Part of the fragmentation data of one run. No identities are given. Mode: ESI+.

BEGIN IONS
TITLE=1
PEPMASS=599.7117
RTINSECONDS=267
140.1791 30
213.1454 15
222.2105 13
349.2787 14
401.0204 15
404.9561 17
433.5008 17
484.4831 14
487.4405 15
498.9066 15
504.8954 12
539.9305 13
597.4710 12
599.7098 100
END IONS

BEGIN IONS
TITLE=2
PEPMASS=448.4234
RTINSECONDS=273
117.0490 84
133.1179 98
135.1442 80
138.1621 91
227.1992 79
249.1730 80
261.2041 84
281.2728 86
287.1923 88
292.9451 84
312.2494 100
347.2690 89
408.0181 98
446.3717 89
END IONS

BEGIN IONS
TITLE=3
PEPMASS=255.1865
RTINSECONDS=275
101.9771 67
109.1295 54
138.9540 52
149.0611 46
155.9606 48
157.0213 61
171.0833 46
173.9801 62
183.9595 44
187.9631 58
198.9772 74
201.9740 46
235.0085 100
253.0368 47
END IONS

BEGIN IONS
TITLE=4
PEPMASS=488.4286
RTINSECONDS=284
107.0827 9
140.1791 8
219.0116 8
338.2042 9
339.0393 9
347.9964 8
374.9086 8
409.4427 8
410.9504 8
413.3748 9
426.4595 10
446.9850 9
470.4121 12
488.4304 100
END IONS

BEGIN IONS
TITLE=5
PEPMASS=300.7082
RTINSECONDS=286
105.0940 68
134.0842 100
140.1791 83
184.1593 72
195.1725 87
199.0405 73
220.9305 80
221.8042 72
222.1933 67
223.1818 72
232.9233 70
243.8758 73
244.2459 78
262.7151 68
END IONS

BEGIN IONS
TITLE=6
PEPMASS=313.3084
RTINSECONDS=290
91.0809 47
98.0834 34
121.0734 35
123.1519 33
184.1740 44
195.9853 35
200.9965 39
205.1433 37
206.9519 36
208.1735 34
241.2439 39
268.2753 35
280.6923 37
313.3052 100
END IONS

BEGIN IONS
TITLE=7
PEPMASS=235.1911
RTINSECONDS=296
93.0807 48
105.9836 37
150.9993 37
163.1560 39
165.0684 33
177.0417 47
180.9723 38
183.0320 33
185.0951 52
197.1127 45
198.9895 89
208.9841 100
213.0582 43
216.9457 44
END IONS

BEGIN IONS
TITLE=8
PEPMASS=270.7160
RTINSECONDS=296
127.0613 41
159.1561 51
175.1452 44
176.9596 45
184.1593 38
194.9584 36
199.9987 51
201.1319 40
222.9410 48
235.1889 39
244.1992 100
255.2135 42
261.7099 40
269.0047 40
END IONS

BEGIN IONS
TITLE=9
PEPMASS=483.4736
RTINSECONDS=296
186.1542 41
204.0699 43
213.2165 35
221.1850 41
229.2289 39
266.2531 54
315.9605 53
337.3383 100
341.3486 49
381.1826 44
405.9622 48
409.1085 35
413.4055 42
426.2704 44
END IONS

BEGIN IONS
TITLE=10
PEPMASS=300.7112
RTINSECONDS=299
97.9927 32
135.0517 47
135.0941 46
142.1325 32
163.1890 37
172.0819 35
234.9051 40
261.7062 100
262.2088 32
262.2894 34
262.7183 33
263.0023 35
268.9851 39
277.1519 32
END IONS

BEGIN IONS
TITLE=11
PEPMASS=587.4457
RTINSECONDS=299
96.9885 33
154.2031 24
331.3430 23
331.3756 26
409.6642 25
464.3438 100
465.3478 30
466.3544 39
467.6547 23
472.9555 27
488.4319 28
548.3717 35
550.4000 28
585.6056 23
END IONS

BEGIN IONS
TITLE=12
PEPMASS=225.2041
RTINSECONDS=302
101.9722 47
105.0941 46
116.9995 51
121.1303 44
125.9710 70
131.1206 48
137.1369 44
138.9979 100
139.9954 49
148.9833 49
149.0635 54
157.0153 49
185.0149 93
191.1172 44
END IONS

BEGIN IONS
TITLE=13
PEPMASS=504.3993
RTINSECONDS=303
195.1169 25
219.1560 24
237.1742 24
275.1937 23
290.1684 29
290.2158 23
421.0264 25
423.3576 31
426.6774 24
431.9481 24
448.9296 33
467.9647 23
490.9184 23
504.4018 100
END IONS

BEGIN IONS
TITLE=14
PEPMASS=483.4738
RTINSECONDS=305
114.1216 36
209.1885 32
227.2042 38
256.2480 33
257.9747 33
312.9356 35
315.2038 39
323.1837 33
333.7095 36
337.3413 44
338.3433 94
412.3974 100
413.3959 66
430.4147 33
END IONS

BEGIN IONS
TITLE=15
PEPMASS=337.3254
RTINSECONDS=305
117.0146 54
125.0522 70
134.0911 44
136.1550 43
163.1509 48
185.9654 61
224.9397 52
224.9755 50
259.9799 60
276.9788 100
279.0606 49
289.6950 62
294.2582 45
299.2781 46
END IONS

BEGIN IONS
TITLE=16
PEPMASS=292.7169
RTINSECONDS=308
77.0725 38
190.1827 55
197.1490 49
205.1832 48
208.9669 37
223.2175 80
231.2113 46
235.1870 72
236.2065 40
244.1958 100
247.0223 43
253.2033 76
262.7183 38
290.1853 40
END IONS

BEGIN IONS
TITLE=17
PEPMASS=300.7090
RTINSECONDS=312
95.1105 65
135.0883 53
155.1042 36
189.1821 34
211.2549 41
230.9953 36
231.2101 38
235.1852 37
243.7795 33
244.1712 38
244.1961 43
253.2013 100
261.7062 67
265.1954 34
END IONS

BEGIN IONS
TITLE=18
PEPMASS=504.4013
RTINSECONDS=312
135.1419 10
137.0949 9
278.1768 10
325.7077 11
370.6855 11
376.2400 10
381.6996 13
384.1496 14
398.7516 11
412.7803 11
485.3071 10
486.3794 23
488.4404 16
504.4009 100
END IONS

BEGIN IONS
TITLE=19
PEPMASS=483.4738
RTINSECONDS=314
85.9614 40
133.1225 43
213.1919 34
225.2473 39
312.7033 40
319.3413 38
331.1111 38
337.3397 56
359.1911 35
360.9360 38
370.3215 38
399.9369 38
412.3940 100
413.3967 80
END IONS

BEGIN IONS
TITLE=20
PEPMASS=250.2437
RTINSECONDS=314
105.1104 39
117.1007 38
119.1103 37
124.0349 36
136.1062 38
157.1361 38
161.9505 39
168.1979 42
173.0782 42
185.0193 43
198.9841 51
217.0000 100
217.0220 41
235.0027 38
END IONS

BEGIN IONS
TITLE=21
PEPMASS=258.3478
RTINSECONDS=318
95.0905 50
114.9759 43
115.0613 43
120.1138 44
133.0456 40
133.0674 40
144.1147 42
155.0695 42
161.1662 48
163.0514 44
183.1177 47
185.1195 43
201.1325 100
232.9233 54
END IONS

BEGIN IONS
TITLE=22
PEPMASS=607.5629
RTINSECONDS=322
140.1768 18
242.1754 19
250.2425 18
265.2473 24
357.0929 20
379.2614 18
381.4469 19
408.5008 20
464.7881 22
475.4131 20
519.4088 19
525.2544 20
552.8929 19
607.5684 100
END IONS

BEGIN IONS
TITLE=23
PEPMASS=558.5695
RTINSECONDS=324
115.1040 78
117.1186 67
175.1819 78
184.1242 86
244.2397 72
303.2408 79
311.2337 76
334.3935 78
351.2120 100
386.3608 67
476.9203 76
497.2542 79
539.5328 97
555.3528 88
END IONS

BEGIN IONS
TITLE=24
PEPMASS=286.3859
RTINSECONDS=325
58.9605 47
129.0909 49
129.9585 52
142.0281 49
150.1274 53
173.0991 58
183.1204 98
196.1497 49
201.1404 100
210.0156 59
212.1846 48
214.0006 70
214.2045 63
232.2160 47
END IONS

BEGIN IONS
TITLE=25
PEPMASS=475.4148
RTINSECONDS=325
111.0739 42
193.1500 31
196.0494 35
247.1506 34
250.2451 89
279.1970 34
294.9928 35
307.3621 42
310.0234 36
329.2412 44
364.3056 33
375.2888 34
460.4384 38
475.4157 100
END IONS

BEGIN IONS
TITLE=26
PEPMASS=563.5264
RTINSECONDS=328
250.2614 17
277.2559 17
281.1493 19
307.2435 17
359.2854 17
371.0688 18
374.0810 20
383.2645 17
415.2671 16
419.3250 28
475.4088 18
500.4194 22
561.5141 35
563.5229 100
END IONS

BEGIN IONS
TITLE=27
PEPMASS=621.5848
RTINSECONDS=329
248.9469 41
291.6826 37
352.9375 35
365.2104 32
407.9780 30
438.3173 31
442.4149 41
463.9945 31
475.3480 32
485.1142 35
532.1332 38
579.4899 31
593.8276 31
621.5884 100
END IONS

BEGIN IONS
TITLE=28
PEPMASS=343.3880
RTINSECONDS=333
95.1119 15
119.0321 13
133.1019 20
165.2168 13
181.2215 16
183.2229 32
201.9882 14
235.2103 16
240.2962 100
241.2999 28
246.7346 15
251.2227 14
262.1121 13
341.3155 16
END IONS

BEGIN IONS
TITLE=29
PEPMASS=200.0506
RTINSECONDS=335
101.9731 23
107.0199 29
120.9814 24
126.0760 22
138.9987 64
140.8917 35
140.9882 30
147.0750 22
151.0042 36
151.9915 26
157.1460 32
161.0172 31
175.0242 100
177.0239 23
END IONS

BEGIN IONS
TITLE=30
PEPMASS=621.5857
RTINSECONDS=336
148.1172 3
175.1742 3
201.1122 3
257.1825 3
283.2123 4
288.8577 4
297.1333 3
392.8315 3
437.3081 5
438.3152 5
439.2179 4
469.7145 4
619.5623 4
621.5858 100
END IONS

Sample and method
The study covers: Acropora, Porites
MS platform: maXis
Setting: Malden island
Material: coral or algae tissue disc
Extract: 70% methanol
Transect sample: E
Method: maXis qTOF positive mode
Study: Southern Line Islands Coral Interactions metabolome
